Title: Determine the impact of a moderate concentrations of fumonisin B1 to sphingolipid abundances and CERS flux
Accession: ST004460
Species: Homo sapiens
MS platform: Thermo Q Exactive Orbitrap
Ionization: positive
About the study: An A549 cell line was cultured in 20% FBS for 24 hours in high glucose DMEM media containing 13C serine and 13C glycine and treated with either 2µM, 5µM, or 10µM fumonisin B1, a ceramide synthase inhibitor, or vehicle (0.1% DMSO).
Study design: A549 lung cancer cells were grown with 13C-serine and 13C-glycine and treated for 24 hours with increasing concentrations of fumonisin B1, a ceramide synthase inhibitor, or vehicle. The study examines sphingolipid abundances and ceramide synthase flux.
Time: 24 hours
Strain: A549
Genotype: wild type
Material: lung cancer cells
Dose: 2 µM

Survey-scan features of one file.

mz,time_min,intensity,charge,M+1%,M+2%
586.417,5.26,2.2e6,1,28,-
410.311,5.26,2.2e6,1,22,2
602.448,5.56,2.1e6,1,29,5
558.422,5.57,2.1e6,-,-,-
470.369,5.66,2.5e6,1,26,3
514.396,5.66,2.4e6,1,26,4
343.296,5.71,3.2e6,1,21,2
426.343,5.73,2.5e6,1,21,-
382.316,5.76,2.1e6,1,20,-
223.064,5.83,3.5e6,1,7,10
297.083,5.83,2.8e6,1,5,12
616.464,5.83,2.2e6,1,30,5
316.194,5.87,3.7e6,1,16,6
528.411,5.89,3.2e6,1,27,4
572.438,5.89,2.4e6,1,30,5
274.274,5.92,3.5e6,1,16,-
484.385,5.93,2.7e6,1,26,4
440.359,6.00,3.0e6,1,24,3
396.332,6.04,2.6e6,1,21,2
330.210,6.16,1.2e7,1,19,4
335.165,6.18,2.1e6,1,17,4
399.251,6.27,7.7e6,1,19,2
267.172,6.27,5.8e6,1,13,-
279.159,6.34,2.4e6,1,16,-
371.327,6.46,4.4e6,1,23,2
389.112,6.46,2.9e6,1,25,18
344.226,6.48,1.4e7,1,20,4
349.181,6.50,2.1e6,1,20,5
358.241,6.82,9.9e6,1,21,4
487.356,6.92,4.8e6,1,27,4
517.330,6.99,2.8e6,1,24,4
307.334,7.00,3.9e6,1,19,1
445.309,7.00,2.3e6,1,20,3
504.335,7.09,2.4e6,1,23,4
526.432,7.11,2.2e6,1,27,4
502.293,7.13,3.7e6,1,30,14
309.349,7.16,2.4e6,1,19,2
438.379,7.26,2.1e6,1,27,3
337.156,7.31,3.9e6,1,25,3
315.175,7.32,6.0e7,1,25,3
496.340,7.33,1.1e7,1,26,4
275.258,7.46,3.1e6,1,17,1
522.356,7.54,4.3e6,1,29,5
515.388,7.74,8.7e6,1,28,4
537.369,7.74,7.5e6,1,27,4
473.340,7.82,4.7e6,1,25,3
524.372,8.17,4.0e7,1,30,5
546.354,8.17,8.9e6,1,29,5
788.611,8.35,2.3e6,1,39,10
328.321,8.41,2.7e6,1,20,2
744.585,8.43,2.7e6,1,38,9
858.653,8.46,2.2e6,1,45,12
700.558,8.50,2.4e6,1,40,8
814.627,8.54,2.8e6,1,45,12
656.532,8.58,2.5e6,1,33,7
543.419,8.61,1.4e7,1,30,5
770.600,8.61,3.8e6,1,45,10
565.401,8.62,1.7e7,1,30,5
329.243,8.62,3.8e6,1,19,2
519.439,8.62,2.4e6,1,35,6
441.219,8.66,3.0e6,1,33,6
501.372,8.67,4.8e6,1,25,3
419.237,8.67,3.6e6,1,36,5
523.354,8.67,2.3e6,1,26,4
612.505,8.67,2.1e6,1,28,5
726.574,8.68,4.0e6,1,41,10
682.548,8.76,4.5e6,1,39,7
638.521,8.85,3.8e6,1,38,7
594.495,8.95,3.4e6,1,33,7
948.721,9.00,2.8e6,1,51,14
550.469,9.04,2.7e6,1,32,6
904.695,9.05,4.0e6,1,49,14
860.668,9.13,4.9e6,1,46,14
506.442,9.15,2.1e6,1,27,5
816.642,9.20,7.1e6,1,44,12
772.615,9.27,9.3e6,1,43,11
356.352,9.30,2.7e6,1,23,2
728.589,9.36,7.8e6,1,43,9
401.342,9.38,2.3e6,1,31,4
684.563,9.44,8.3e6,1,39,8
640.536,9.53,8.6e6,1,40,11
391.284,9.54,1.2e8,1,26,3
413.266,9.54,1.9e7,1,27,4
798.588,9.54,1.3e7,1,57,16
803.543,9.54,1.2e7,1,49,13
429.240,9.54,2.2e6,1,24,9
596.510,9.62,7.2e6,1,33,6
326.342,9.68,2.4e6,1,22,2
312.326,9.71,2.7e7,1,22,2
552.484,9.71,5.7e6,1,31,4
368.425,9.72,2.4e6,1,25,4
758.287,9.81,2.6e6,1,26,3
508.458,9.82,3.6e6,1,28,5
523.300,9.85,4.3e6,1,41,7
326.342,9.90,2.6e6,1,21,3
774.282,9.92,3.3e6,-,-,-
464.431,9.94,2.2e6,1,25,4
1356.802,9.95,3.2e6,1,81,44
1373.829,9.95,3.0e6,1,75,45
1378.784,9.95,2.9e6,1,78,44
478.368,9.95,2.3e6,1,33,6
360.324,9.99,3.0e6,1,23,3
338.342,10.00,1.7e7,1,24,2
884.545,10.10,7.2e6,1,57,17
889.500,10.10,4.8e6,1,54,-
849.507,10.10,3.9e6,1,53,17
867.518,10.10,2.8e6,1,59,17
340.357,10.13,3.5e6,1,22,2
725.513,10.13,3.9e6,1,37,10
540.504,10.20,6.5e6,1,38,6
623.386,10.31,2.9e6,1,40,9
549.488,10.36,2.4e6,1,34,7
775.455,10.39,2.4e6,2,76,-
737.507,10.43,2.4e6,1,40,10
852.560,10.46,2.2e6,1,49,13
838.560,10.47,2.3e6,1,46,14
575.504,10.48,4.8e6,1,40,7
599.504,10.53,1.3e7,1,41,8
876.560,10.53,8.4e6,1,51,14
881.515,10.53,5.5e6,1,52,14
859.534,10.53,4.0e6,1,48,15
647.423,10.53,2.6e6,1,42,11
665.433,10.54,2.5e6,1,42,11
763.523,10.56,2.7e6,1,41,10
850.547,10.60,2.1e6,1,49,-
845.591,10.60,2.8e6,1,46,14
625.519,10.63,2.4e7,1,43,9
885.549,10.63,8.0e6,1,51,16
675.544,10.64,4.1e7,1,43,25
902.576,10.64,1.9e7,1,53,14
907.531,10.64,6.9e6,1,53,16
753.544,10.65,7.1e6,1,43,12
697.525,10.65,2.4e6,1,45,25
758.286,10.67,2.4e6,1,32,-
678.507,10.71,4.8e7,1,42,10
568.535,10.71,1.2e7,1,41,7
700.489,10.71,3.9e6,1,35,-
757.575,10.71,3.7e6,1,39,11
702.507,10.71,2.3e6,1,43,14
752.523,10.72,3.3e6,1,37,9
762.530,10.72,2.1e6,1,38,-
855.653,10.73,1.8e7,1,51,13
877.635,10.73,6.8e6,1,49,15
837.643,10.73,3.9e6,1,48,11
513.537,10.73,3.0e6,1,31,7
774.281,10.75,4.2e6,1,30,-
757.707,10.76,5.9e6,1,44,-
613.519,10.78,2.8e6,1,49,11
813.538,10.80,5.6e6,1,45,10
696.475,10.80,4.0e6,1,49,10
701.559,10.81,5.4e7,1,44,15
732.597,10.81,4.8e6,1,38,9
723.541,10.81,4.7e6,1,41,15
710.615,10.81,5.5e7,1,45,10
649.402,10.81,4.7e6,1,37,9
712.527,10.82,2.3e6,1,47,14
429.373,10.84,5.3e6,1,29,4
601.519,10.84,4.0e6,1,41,9
854.575,10.85,7.6e6,1,44,13
837.549,10.85,4.0e6,1,46,-
726.504,10.85,3.8e6,1,44,-
859.530,10.85,2.9e6,1,47,-
677.559,10.88,3.4e6,1,50,88
765.538,10.89,3.8e7,1,41,10
762.528,10.89,1.2e7,1,55,37
787.519,10.89,4.7e6,1,40,-
679.448,10.90,1.1e7,1,48,12
577.519,10.91,3.0e7,1,43,8
704.522,10.92,8.9e7,1,43,11
766.558,10.93,5.0e6,1,43,13
776.296,10.93,2.2e6,1,27,-
880.591,10.95,1.1e7,1,45,14
885.546,10.95,2.3e6,1,49,-
689.559,10.95,3.7e7,1,43,12
603.534,10.95,1.8e7,1,44,10
863.564,10.95,4.7e6,1,48,15
897.622,10.95,3.3e6,1,47,17
647.422,10.96,2.4e6,1,55,10
928.591,10.97,4.7e6,1,54,-
693.600,10.98,1.0e7,1,46,10
675.589,10.98,8.6e6,1,40,12
651.534,10.98,5.8e6,1,50,8
805.575,10.98,4.8e6,1,42,16
513.537,10.98,3.5e6,1,30,7
778.538,10.99,1.0e7,1,47,14
1652.095,10.99,2.2e6,1,88,61
1774.122,11.00,3.7e6,-,-,-
887.564,11.01,3.8e7,1,53,17
692.522,11.01,2.5e7,1,41,9
1791.148,11.01,7.7e6,1,108,70
728.522,11.01,3.6e6,1,45,-
627.534,11.01,1.1e8,1,45,10
904.591,11.01,8.6e7,1,52,16
839.553,11.01,6.8e6,1,48,16
909.546,11.02,7.5e6,1,51,-
1775.125,11.02,4.1e6,1,61,-
774.280,11.02,2.7e6,1,36,-
531.408,11.03,9.6e6,1,30,4
809.606,11.03,3.8e6,1,45,14
649.401,11.03,3.4e6,1,40,10
754.538,11.04,2.3e7,1,52,12
632.276,11.04,1.6e7,1,29,3
620.566,11.04,7.9e6,1,43,12
1702.111,11.04,4.1e6,1,86,53
1678.111,11.04,2.7e6,1,88,47
649.303,11.05,3.6e6,1,29,-
791.553,11.06,1.7e7,1,39,10
730.538,11.07,9.8e7,1,45,12
815.554,11.07,3.4e7,1,43,12
812.544,11.07,7.2e6,1,69,47
788.543,11.07,4.4e6,1,58,49
742.311,11.08,4.4e6,1,40,7
873.622,11.08,4.6e6,1,43,12
664.527,11.09,9.8e6,1,38,9
804.554,11.12,1.5e7,1,51,13
653.550,11.12,6.6e6,1,42,12
930.607,11.12,5.4e6,1,55,18
752.520,11.12,2.3e6,1,51,-
781.575,11.13,8.4e6,1,40,11
779.554,11.14,7.2e6,-,-,-
591.535,11.14,3.1e6,1,44,11
841.569,11.16,3.9e6,1,48,14
723.569,11.17,5.7e7,1,41,9
718.538,11.17,4.1e7,1,44,10
596.566,11.17,1.7e7,1,37,8
722.563,11.17,2.1e6,-,-,-
785.606,11.18,5.2e6,1,42,13
831.590,11.18,2.8e6,1,48,20
742.311,11.20,7.9e6,1,34,5
759.337,11.20,3.4e6,1,26,-
681.522,11.22,5.3e6,1,38,12
646.581,11.22,2.5e6,1,60,16
1592.147,11.22,2.1e6,1,84,71
703.575,11.23,5.2e8,1,47,43
725.556,11.23,1.9e7,1,46,42
1406.143,11.23,1.0e7,1,97,-
690.543,11.23,3.7e6,1,42,-
817.569,11.24,9.6e6,1,53,-
814.560,11.24,2.5e6,-,-,-
854.569,11.25,5.4e6,1,56,18
1483.122,11.25,2.2e6,1,90,78
767.554,11.26,3.2e6,-,-,-
1409.107,11.27,7.8e6,1,100,81
1436.070,11.28,2.9e6,1,70,-
780.554,11.29,9.4e7,1,49,-
728.520,11.29,1.7e7,1,40,-
1486.086,11.29,6.6e6,1,98,42
802.535,11.29,3.5e6,1,38,-
783.563,11.29,2.2e6,-,-,-
706.538,11.29,5.1e8,1,43,10
1412.070,11.29,1.9e7,1,78,38
911.562,11.29,2.5e6,1,64,-
889.580,11.30,8.7e6,1,51,20
1595.111,11.30,3.3e6,1,97,60
887.562,11.30,2.2e6,1,68,-
629.550,11.31,2.9e7,1,46,10
906.607,11.31,1.9e7,1,52,17
742.311,11.31,1.2e7,1,36,6
830.569,11.31,7.9e6,1,54,-
882.607,11.32,1.2e7,1,51,12
865.580,11.32,6.2e6,1,60,25
759.338,11.32,4.6e6,1,32,-
768.554,11.33,8.4e6,1,47,14
738.507,11.33,5.6e6,1,47,38
1499.101,11.33,2.3e6,1,82,47
1682.143,11.34,3.5e6,1,71,39
605.550,11.35,5.0e7,1,42,9
1658.142,11.35,2.8e6,1,97,40
744.553,11.36,2.8e7,1,43,11
1586.132,11.36,7.9e6,1,73,36
793.569,11.36,1.2e8,1,45,10
756.554,11.36,5.9e7,1,44,11
790.559,11.36,3.8e7,1,55,33
1583.122,11.36,4.8e6,1,98,68
880.585,11.36,4.3e6,1,59,-
822.754,11.36,4.2e6,1,58,17
812.541,11.36,2.5e6,1,70,27
815.551,11.37,6.8e6,1,45,-
655.566,11.37,6.0e6,1,49,12
932.622,11.37,5.1e6,1,57,-
678.543,11.37,2.5e6,1,51,-
915.596,11.37,2.1e6,1,62,16
738.646,11.38,4.0e7,1,41,11
543.548,11.38,1.6e7,1,35,6
729.591,11.38,1.5e7,1,40,19
536.165,11.38,5.5e6,1,37,28
756.327,11.38,3.7e6,1,43,-
819.573,11.38,2.2e6,1,30,-
807.572,11.39,4.7e7,-,-,-
525.537,11.39,4.1e7,1,38,6
758.285,11.39,5.7e6,1,30,-
524.531,11.39,3.3e6,-,-,-
809.579,11.39,2.5e6,1,18,-
740.558,11.39,2.3e6,1,43,-
565.529,11.40,4.0e6,1,36,-
896.770,11.40,3.7e6,1,61,21
716.559,11.40,3.5e6,-,-,-
507.526,11.40,2.8e6,1,38,-
732.554,11.41,1.5e9,1,45,11
1438.086,11.41,5.4e6,1,84,34
1488.100,11.41,3.6e6,1,97,-
856.585,11.42,1.4e7,1,64,21
749.296,11.42,7.7e6,1,34,-
1525.116,11.42,5.4e6,1,98,63
369.351,11.42,4.3e6,1,28,-
732.272,11.42,2.4e7,1,27,4
843.585,11.42,3.9e6,1,47,21
765.525,11.43,4.8e6,-,-,-
796.577,11.43,3.1e6,-,-,-
1464.101,11.44,7.9e7,1,92,42
908.622,11.44,2.4e6,1,52,-
705.591,11.45,6.4e7,1,52,100
770.569,11.45,8.0e6,1,43,13
631.566,11.45,4.1e6,1,43,13
920.622,11.45,2.1e6,1,63,-
754.535,11.46,4.0e7,1,43,-
690.507,11.46,1.1e7,1,47,36
549.488,11.46,4.1e6,1,40,-
643.566,11.46,2.9e6,1,60,-
1437.138,11.46,2.7e6,1,96,110
770.510,11.47,3.4e6,-,-,-
1452.101,11.47,2.7e6,1,104,-
1422.053,11.47,2.3e6,1,91,85
1466.910,11.49,3.0e6,1,94,85
1483.939,11.49,3.6e6,1,88,84
756.541,11.49,2.5e6,-,-,-
774.281,11.50,6.7e6,1,26,-
791.307,11.50,3.5e6,1,36,-
1538.116,11.51,7.8e6,1,103,-
806.569,11.52,1.4e8,1,49,12
1490.116,11.52,2.4e7,1,97,46
746.286,11.52,1.9e7,1,24,3
717.591,11.52,7.3e6,1,45,43
828.551,11.52,4.7e6,1,54,-
763.312,11.52,3.5e6,1,40,-
651.567,11.54,2.1e6,1,45,-
819.585,11.55,3.1e6,-,-,-
720.554,11.56,8.0e7,1,39,10
764.558,11.56,8.5e6,1,50,-
1514.116,11.56,8.4e6,1,95,-
1478.117,11.56,4.6e6,1,97,48
1588.133,11.56,3.0e6,1,112,-
762.580,11.56,2.5e6,-,-,-
704.559,11.56,2.2e6,-,-,-
764.522,11.56,1.7e7,1,44,36
716.523,11.57,2.5e7,1,45,-
575.503,11.57,6.8e6,-,-,-
1502.116,11.57,3.3e6,1,89,-
623.503,11.57,3.2e6,1,43,-
1474.082,11.57,2.7e6,1,125,80
782.569,11.58,4.7e8,1,48,-
660.308,11.58,7.4e7,1,29,4
1516.131,11.58,2.1e7,1,79,38
677.334,11.58,1.7e7,1,30,5
1564.132,11.58,1.2e7,1,99,-
785.578,11.58,1.1e7,1,14,-
682.290,11.58,3.4e6,1,32,-
796.525,11.58,2.6e6,-,-,-
720.365,11.58,2.2e6,1,44,-
758.570,11.59,6.0e8,1,50,13
1540.132,11.59,2.7e7,1,90,47
804.551,11.59,1.6e7,1,49,-
690.543,11.59,1.2e7,1,42,-
780.552,11.60,2.4e7,1,46,-
1480.076,11.60,5.1e6,1,80,54
1504.074,11.60,3.2e6,1,118,56
722.512,11.61,4.6e7,1,44,17
1498.084,11.61,5.3e6,1,108,79
1522.083,11.61,4.6e6,1,91,59
581.493,11.61,2.8e6,1,39,-
1614.148,11.61,2.5e6,1,94,-
762.504,11.62,2.4e6,1,55,-
882.601,11.62,2.4e6,1,52,20
576.507,11.62,2.3e6,-,-,-
740.523,11.63,4.9e7,1,47,46
766.574,11.63,1.4e7,1,50,12
599.503,11.63,9.8e6,1,47,8
718.529,11.63,7.0e6,1,34,-
1462.029,11.63,2.1e6,1,78,67
832.585,11.63,6.9e7,1,51,15
692.559,11.63,2.9e7,1,41,9
1590.147,11.63,5.0e6,1,112,-
854.567,11.63,2.9e6,1,51,-
710.512,11.63,2.7e6,1,55,-
1528.132,11.64,2.8e6,1,93,-
1566.144,11.65,6.9e6,1,93,-
657.582,11.66,2.2e6,1,51,18
934.638,11.66,2.1e6,1,63,-
790.538,11.67,1.5e7,1,51,32
1504.132,11.67,5.9e6,1,92,45
746.570,11.68,2.4e8,1,47,11
1554.148,11.68,7.4e6,1,104,51
1616.163,11.68,4.7e6,1,131,64
750.596,11.68,2.8e6,-,-,-
808.585,11.69,3.1e8,1,52,15
751.601,11.69,7.2e7,1,45,11
830.567,11.69,1.2e7,1,46,-
1493.135,11.69,3.3e6,1,55,-
1559.179,11.69,2.2e6,1,123,60
1592.161,11.70,5.3e6,1,92,58
